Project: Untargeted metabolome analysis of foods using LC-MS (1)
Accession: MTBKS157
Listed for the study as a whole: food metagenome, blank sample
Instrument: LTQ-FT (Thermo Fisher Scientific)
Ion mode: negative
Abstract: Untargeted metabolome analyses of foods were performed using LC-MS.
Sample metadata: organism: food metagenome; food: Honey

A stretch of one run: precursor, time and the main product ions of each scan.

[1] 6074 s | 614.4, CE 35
peak_mz = 507.5,596.4
rel_int = 9,100

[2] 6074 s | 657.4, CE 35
peak_mz = 253.5,297.4,315.3,389.3,403.2,613.4,621.4,639.6,640.6,641.3
rel_int = 36,37,33,30,59,30,29,76,29,100

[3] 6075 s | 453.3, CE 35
peak_mz = 407.3,408.4,409.7,435.0,436.1
rel_int = 64,100,3,4,6

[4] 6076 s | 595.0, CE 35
peak_mz = 367.4,531.1,537.6,549.4,550.4,559.3,576.9,577.7,578.4
rel_int = 6,100,2,3,6,2,10,5,3

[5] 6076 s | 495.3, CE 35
peak_mz = 253.4,297.4,315.1,431.2,449.3,451.5,459.4,476.5,477.4,479.3
rel_int = 37,75,100,59,11,21,14,8,67,17

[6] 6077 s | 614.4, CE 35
peak_mz = 507.6,596.4
rel_int = 5,100

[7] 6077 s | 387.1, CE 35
peak_mz = 219.2,285.4,311.3,324.5,340.9,343.3,368.5,369.4,371.3,372.4
rel_int = 9,12,17,7,82,34,23,54,100,15

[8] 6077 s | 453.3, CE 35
peak_mz = 407.3,408.4,435.3,436.2
rel_int = 79,100,8,5

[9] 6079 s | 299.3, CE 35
peak_mz = 184.9,237.4,239.2,252.4,253.3,254.3,255.3,280.4,281.3,283.1
rel_int = 9,13,11,11,75,100,79,43,84,9

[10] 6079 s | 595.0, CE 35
peak_mz = 340.4,433.5,531.1,549.3,550.4,551.7,559.3,576.5,577.5,578.7
rel_int = 2,5,100,4,8,3,4,9,8,4

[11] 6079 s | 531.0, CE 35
peak_mz = 219.0,269.1,281.1,331.1,381.2,442.4,487.4,494.3,512.3,513.4
rel_int = 17,14,85,100,29,13,19,13,24,43

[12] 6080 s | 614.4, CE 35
peak_mz = 483.5,507.4,596.5
rel_int = 3,7,100

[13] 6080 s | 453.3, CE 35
peak_mz = 407.4,408.4,435.0,435.6,436.3
rel_int = 72,100,3,7,3

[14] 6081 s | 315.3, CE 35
peak_mz = 253.3,281.3,297.3
rel_int = 100,2,70

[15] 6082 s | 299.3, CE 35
peak_mz = 185.1,239.3,252.0,253.3,254.4,255.3,263.3,280.2,281.4,283.2
rel_int = 7,5,5,81,64,100,6,30,44,14

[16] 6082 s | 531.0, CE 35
peak_mz = 168.9,219.0,269.0,281.0,331.0,381.1,442.4,486.4,512.3,513.5
rel_int = 16,12,20,100,61,32,17,17,12,21

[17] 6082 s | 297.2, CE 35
peak_mz = 183.0,184.1,251.3,253.3,279.3
rel_int = 11,5,5,100,29

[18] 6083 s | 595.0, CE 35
peak_mz = 367.3,531.0,533.6,541.1,549.4,558.9,576.5,577.4,578.5,579.6
rel_int = 3,100,6,3,4,3,5,21,4,3

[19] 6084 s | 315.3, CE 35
peak_mz = 253.4,296.7,297.4
rel_int = 100,4,66

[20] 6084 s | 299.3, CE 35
peak_mz = 237.3,239.2,252.4,253.3,254.3,255.3,263.2,280.2,281.3,283.2
rel_int = 11,8,10,88,100,92,10,34,80,5

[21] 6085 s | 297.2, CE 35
peak_mz = 183.0,184.0,251.2,253.2,279.2
rel_int = 11,5,4,100,22

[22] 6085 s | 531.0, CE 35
peak_mz = 269.0,281.0,331.0,381.0,414.7,479.8,494.4,495.9,512.3,513.5
rel_int = 42,100,50,16,23,18,18,13,30,36

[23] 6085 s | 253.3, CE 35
peak_mz = 195.0,209.2,225.3,235.2,237.2,249.3
rel_int = 2,8,40,10,100,2

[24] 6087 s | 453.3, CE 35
peak_mz = 407.4,435.2
rel_int = 100,4

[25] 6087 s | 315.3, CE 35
peak_mz = 253.3,281.3,297.3
rel_int = 100,3,68

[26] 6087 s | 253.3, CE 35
peak_mz = 209.0,223.2,225.3,235.1,237.2
rel_int = 5,2,56,18,100

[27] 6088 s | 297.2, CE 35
peak_mz = 183.1,184.0,251.3,253.3,279.3
rel_int = 10,5,3,100,13

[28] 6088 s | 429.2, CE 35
peak_mz = 143.9,281.1,296.3,339.3,341.4,343.3,385.5,393.1,411.3,414.3
rel_int = 14,28,17,95,100,22,28,14,97,13

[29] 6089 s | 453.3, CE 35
peak_mz = 407.4,435.0
rel_int = 100,5

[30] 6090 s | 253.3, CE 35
peak_mz = 209.3,211.1,225.2,235.3,237.3
rel_int = 7,2,41,11,100

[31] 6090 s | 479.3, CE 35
peak_mz = 297.3,299.3,394.3,417.4,419.6,433.4,435.6,461.4,462.4,463.6
rel_int = 6,100,5,7,9,26,14,18,7,16

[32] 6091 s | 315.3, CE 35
peak_mz = 254.2,297.1,298.3
rel_int = 100,3,64

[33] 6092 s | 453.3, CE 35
peak_mz = 407.3,435.3
rel_int = 100,5

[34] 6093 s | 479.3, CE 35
peak_mz = 299.4,311.3,417.7,433.4,434.7,435.5,461.4,462.7,463.7,479.2
rel_int = 100,7,7,12,7,9,23,10,5,8

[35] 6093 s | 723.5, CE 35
peak_mz = 253.3,297.3,311.3,315.1,387.5,629.3,679.1,687.2,704.6,705.5
rel_int = 38,27,24,41,51,39,62,43,58,100

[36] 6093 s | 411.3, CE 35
peak_mz = 323.5,339.4,349.3,367.4,392.5,393.4
rel_int = 16,14,100,45,5,5

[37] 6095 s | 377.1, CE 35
peak_mz = 112.9,143.0,161.0,179.0,221.1,250.7,262.9,280.9,341.1,359.2
rel_int = 8,10,57,100,8,18,33,10,92,10

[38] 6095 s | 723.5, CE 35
peak_mz = 253.2,315.3,387.5,651.5,663.6,664.7,669.7,671.6,687.0,705.4
rel_int = 76,61,24,25,19,19,21,36,29,100

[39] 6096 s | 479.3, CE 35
peak_mz = 299.3,411.4,433.3,434.9,447.4,448.6,460.8,461.4,463.3,477.3
rel_int = 100,5,23,5,5,3,7,19,4,4

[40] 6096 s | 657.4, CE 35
peak_mz = 253.3,315.2,340.8,387.5,403.1,413.6,613.3,639.5,640.5,641.5
rel_int = 26,48,33,17,46,13,49,100,34,63

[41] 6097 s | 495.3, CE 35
peak_mz = 253.3,295.3,297.3,315.1,417.5,431.1,451.2,476.3,477.5,478.5
rel_int = 79,8,39,100,7,30,18,12,38,20

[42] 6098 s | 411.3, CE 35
peak_mz = 323.4,339.3,349.4,367.3,392.4,393.4
rel_int = 11,12,100,50,4,3

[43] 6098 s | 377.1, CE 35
peak_mz = 113.0,161.0,179.0,221.2,262.8,281.0,333.3,341.1,358.3,359.4
rel_int = 7,86,100,28,25,9,11,95,15,9

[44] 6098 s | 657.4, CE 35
peak_mz = 253.3,263.3,315.2,340.9,390.2,403.1,613.6,639.4,641.2,642.3
rel_int = 31,23,42,59,23,21,21,100,66,21

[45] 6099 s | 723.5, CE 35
peak_mz = 253.2,297.2,315.2,387.5,599.1,651.6,677.2,679.2,685.5,705.1
rel_int = 75,28,42,100,33,24,47,52,41,84

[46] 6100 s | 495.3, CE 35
peak_mz = 253.4,297.4,315.2,431.2,437.6,451.5,476.6,477.4,478.3,479.3
rel_int = 47,24,100,20,7,13,15,28,9,7

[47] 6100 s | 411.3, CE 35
peak_mz = 323.4,339.4,349.4,367.4,392.4,393.4
rel_int = 14,12,100,59,4,3

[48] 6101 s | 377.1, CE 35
peak_mz = 161.0,179.0,221.1,250.8,263.0,281.0,323.0,332.3,341.1,359.3
rel_int = 71,100,17,15,16,19,17,13,71,17

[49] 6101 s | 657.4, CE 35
peak_mz = 253.2,297.5,315.2,340.7,403.0,613.8,638.9,639.6,640.4,641.5
rel_int = 32,22,53,20,26,28,19,100,42,35

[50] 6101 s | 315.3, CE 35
peak_mz = 254.3,282.5,298.2
rel_int = 100,2,80

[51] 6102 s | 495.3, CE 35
peak_mz = 253.3,297.4,315.2,431.1,433.4,437.5,476.5,477.4,478.4,479.3
rel_int = 55,16,100,22,6,5,18,27,5,4

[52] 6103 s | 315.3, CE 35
peak_mz = 253.4,254.3,298.3
rel_int = 8,100,87

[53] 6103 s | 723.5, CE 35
peak_mz = 253.3,315.0,345.3,388.6,505.7,528.3,594.9,605.7,619.6,705.8
rel_int = 45,24,20,43,18,21,23,18,37,100

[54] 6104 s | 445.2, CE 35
peak_mz = 353.3,381.0,388.5,389.4,390.1,401.2,407.2,409.4,426.4,427.3
rel_int = 25,100,38,29,28,77,23,31,37,37

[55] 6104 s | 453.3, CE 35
peak_mz = 391.3,407.3,408.3,435.1,436.3
rel_int = 3,83,100,10,7

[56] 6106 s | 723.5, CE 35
peak_mz = 254.3,315.3,316.2,388.5,647.9,662.8,679.6,705.6,706.6,708.3
rel_int = 49,66,80,62,52,76,97,100,49,71

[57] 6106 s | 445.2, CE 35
peak_mz = 337.2,353.4,381.1,382.7,388.5,389.4,401.3,409.4,427.2,439.2
rel_int = 27,43,100,23,94,36,67,39,55,31

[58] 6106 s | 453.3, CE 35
peak_mz = 391.4,407.3,408.4,435.2,436.4
rel_int = 3,72,100,11,4

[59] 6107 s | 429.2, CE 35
peak_mz = 178.9,281.5,325.3,339.3,341.5,357.3,383.5,385.5,411.3,414.4
rel_int = 13,16,20,58,46,17,12,12,100,10

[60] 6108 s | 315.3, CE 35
peak_mz = 253.3,297.3
rel_int = 100,64

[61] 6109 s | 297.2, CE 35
peak_mz = 183.0,184.1,253.3,279.3
rel_int = 6,4,100,6

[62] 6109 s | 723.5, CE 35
peak_mz = 253.3,315.2,387.8,394.2,636.9,638.8,680.7,694.7,705.5,706.5
rel_int = 66,31,100,34,37,27,38,28,37,99

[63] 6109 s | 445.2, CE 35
peak_mz = 327.2,353.3,373.3,381.1,388.5,389.7,390.5,401.1,426.3,427.3
rel_int = 35,74,52,93,100,32,33,49,80,90

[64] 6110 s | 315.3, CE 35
peak_mz = 253.3,297.3
rel_int = 100,73

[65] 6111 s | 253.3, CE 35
peak_mz = 209.0,211.2,225.3,235.2,237.2
rel_int = 3,2,48,16,100

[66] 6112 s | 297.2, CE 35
peak_mz = 183.0,184.1,253.2,279.3
rel_int = 7,4,100,6

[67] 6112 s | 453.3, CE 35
peak_mz = 391.4,407.3,408.4,435.4,436.3
rel_int = 2,65,100,8,4

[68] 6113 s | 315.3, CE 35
peak_mz = 253.3,297.3
rel_int = 100,65

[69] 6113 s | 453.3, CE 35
peak_mz = 407.3,435.2
rel_int = 100,4

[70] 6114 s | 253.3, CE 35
peak_mz = 209.3,225.2,235.1,237.3
rel_int = 7,55,7,100

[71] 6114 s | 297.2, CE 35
peak_mz = 183.0,184.0,253.3,279.3
rel_int = 10,5,100,9

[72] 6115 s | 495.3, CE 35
peak_mz = 253.4,254.4,298.4,315.1,316.2,432.1,477.4,478.5,479.4,481.3
rel_int = 30,69,27,40,100,26,52,99,61,18

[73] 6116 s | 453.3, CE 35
peak_mz = 407.3,435.3
rel_int = 100,4

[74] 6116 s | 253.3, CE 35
peak_mz = 169.0,209.1,210.1,225.3,235.2,237.3
rel_int = 2,5,2,59,15,100

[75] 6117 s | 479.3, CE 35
peak_mz = 224.8,299.3,363.3,373.6,417.2,421.2,433.4,435.3,461.5,462.4
rel_int = 2,100,2,3,3,2,21,11,15,3

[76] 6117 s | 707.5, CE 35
peak_mz = 297.6,299.4,644.8,647.8,651.8,653.3,663.8,671.2,688.9,689.7
rel_int = 15,100,20,14,11,24,17,57,62,35

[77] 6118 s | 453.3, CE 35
peak_mz = 407.4,435.1
rel_int = 100,5

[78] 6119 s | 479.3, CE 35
peak_mz = 179.1,226.7,239.1,281.3,299.4,433.5,435.3,461.4,462.5,463.3
rel_int = 6,2,2,3,100,14,7,16,3,7

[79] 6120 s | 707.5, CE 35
peak_mz = 299.4,311.2,633.7,634.8,645.0,653.5,661.4,662.9,688.9,689.8
rel_int = 100,9,9,22,11,50,14,14,20,33

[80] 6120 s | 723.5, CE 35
peak_mz = 253.3,297.1,387.5,507.4,634.0,661.7,662.8,669.1,679.0,705.0
rel_int = 100,68,95,60,62,97,55,81,97,69

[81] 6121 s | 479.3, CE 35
peak_mz = 178.9,225.1,299.3,301.1,397.2,417.3,433.3,435.6,461.3,463.5
rel_int = 3,4,100,3,3,8,17,9,12,4

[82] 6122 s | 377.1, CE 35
peak_mz = 142.9,161.1,179.0,221.1,262.9,281.0,333.2,341.1,358.3,359.5
rel_int = 10,60,100,18,29,17,15,76,12,18

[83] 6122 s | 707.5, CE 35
peak_mz = 299.3,645.9,647.7,653.5,662.8,663.7,674.0,679.1,688.8,689.6
rel_int = 100,10,10,41,9,18,8,12,15,34

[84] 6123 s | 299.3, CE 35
peak_mz = 229.0,240.0,253.3,254.3,255.2,256.2,257.0,270.3,281.4,282.5
rel_int = 37,14,100,72,32,30,18,12,23,12

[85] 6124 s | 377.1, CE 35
peak_mz = 143.1,161.0,178.9,221.1,262.3,263.0,281.0,333.3,341.1,359.4
rel_int = 8,59,100,11,12,17,13,7,60,13

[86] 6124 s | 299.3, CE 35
peak_mz = 184.7,227.3,229.0,253.3,254.3,255.3,256.3,257.1,281.3,283.1
rel_int = 6,8,10,100,42,13,19,39,34,7

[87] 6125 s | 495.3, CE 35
peak_mz = 297.3,315.0,431.2,433.1,449.1,476.6,477.4,478.3,479.4,495.0
rel_int = 73,45,95,25,16,56,100,18,19,20

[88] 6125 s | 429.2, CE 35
peak_mz = 158.8,179.0,325.3,338.9,339.5,341.4,343.3,382.9,385.2,411.2
rel_int = 18,18,18,16,42,65,21,17,11,100

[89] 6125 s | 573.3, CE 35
peak_mz = 411.5,519.5,529.5,537.2,555.3,557.6
rel_int = 3,100,3,4,5,2

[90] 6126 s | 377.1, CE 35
peak_mz = 143.1,160.9,178.9,221.1,250.9,262.9,280.9,323.2,341.1,359.3
rel_int = 9,87,100,17,10,28,10,8,84,18

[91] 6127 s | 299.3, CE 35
peak_mz = 151.0,179.1,239.4,253.3,254.3,256.5,257.2,281.2,282.2,284.0
rel_int = 5,8,7,100,44,8,17,27,35,10

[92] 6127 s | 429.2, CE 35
peak_mz = 175.9,178.9,325.3,339.3,341.3,357.2,384.2,387.4,409.2,411.2
rel_int = 19,13,16,86,100,26,12,16,14,76

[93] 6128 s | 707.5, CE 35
peak_mz = 299.3,592.0,593.0,646.8,650.8,654.5,664.2,664.9,689.8,690.6
rel_int = 86,13,34,12,16,49,14,13,100,59

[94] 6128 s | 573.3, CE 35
peak_mz = 411.8,519.5,529.5,555.3
rel_int = 2,100,5,4

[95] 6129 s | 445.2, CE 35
peak_mz = 353.4,381.1,389.5,390.4,401.4,407.3,409.0,417.5,427.2,429.5
rel_int = 62,100,26,25,95,31,62,21,40,25

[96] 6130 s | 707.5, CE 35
peak_mz = 299.4,300.4,436.2,645.9,654.6,661.9,663.8,672.8,689.9,690.7
rel_int = 100,53,15,24,14,21,15,16,70,24

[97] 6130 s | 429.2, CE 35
peak_mz = 263.3,321.4,339.3,341.4,343.3,357.2,368.4,385.2,387.2,411.2
rel_int = 19,37,82,100,28,18,25,18,31,81

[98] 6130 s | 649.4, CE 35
peak_mz = 469.5,587.5,595.4,605.6,631.5
rel_int = 100,2,3,4,7

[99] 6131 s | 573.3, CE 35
peak_mz = 289.1,411.3,519.4,520.1,529.3,555.6
rel_int = 3,2,100,2,4,13

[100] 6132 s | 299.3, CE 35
peak_mz = 185.1,186.1,253.3,254.2,255.3,263.4,271.1,280.6,281.3,283.0
rel_int = 7,5,100,27,34,9,10,10,45,6
